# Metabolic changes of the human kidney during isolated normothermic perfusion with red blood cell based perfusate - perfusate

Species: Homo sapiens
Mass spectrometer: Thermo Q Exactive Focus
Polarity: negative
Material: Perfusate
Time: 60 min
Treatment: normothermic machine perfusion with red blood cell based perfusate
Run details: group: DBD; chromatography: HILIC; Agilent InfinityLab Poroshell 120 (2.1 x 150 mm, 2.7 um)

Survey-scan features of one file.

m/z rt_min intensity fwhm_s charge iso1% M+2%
303.050 4.52 3.8e4 23 - - -
209.129 4.52 3.1e4 85 - - -
81.046 4.54 6.1e4 117 - - -
306.057 4.59 3.8e4 46 - - -
129.019 4.60 3.4e4 48 - - -
201.906 4.62 5.1e4 83 - - -
140.986 4.62 6.5e4 73 - - -
176.983 4.65 3.5e4 48 - - -
166.054 4.66 1.7e5 57 - - -
323.057 4.67 3.0e4 46 - - -
94.980 4.70 2.7e5 64 - - -
223.082 4.70 1.2e5 44 - - -
226.057 4.70 3.1e4 44 - - -
243.062 4.72 1.2e5 46 - - -
166.054 4.73 1.7e5 14 - - -
192.077 4.74 4.7e4 278 - - -
172.958 4.76 5.1e4 54 - - -
89.002 4.80 3.7e4 4 - - -
214.047 4.82 4.8e4 72 - - -
105.019 4.84 3.8e4 5 - - -
223.020 4.84 3.0e4 65 - - -
89.047 4.85 3.9e4 10 - - -
272.090 4.89 4.2e4 42 - - -
181.050 4.92 6.4e4 45 - - -
196.903 4.92 4.4e4 67 - - -
105.019 4.92 3.7e4 4 - - -
123.056 4.93 2.2e5 343 1 9 -
92.010 4.93 3.2e4 10 - - -
147.066 4.94 1.2e5 86 - - -
137.072 4.94 5.2e4 97 - - -
89.046 4.95 6.3e4 7 - - -
92.058 4.95 4.0e4 8 - - -
267.073 4.97 2.5e5 47 1 17 16
89.002 5.00 7.0e4 3 - - -
92.011 5.00 5.0e4 9 - - -
101.981 5.04 3.0e4 34 - - -
115.040 5.07 1.3e5 67 - - -
89.001 5.08 8.2e4 4 - - -
89.046 5.09 9.1e4 5 - - -
92.058 5.09 5.7e4 8 - - -
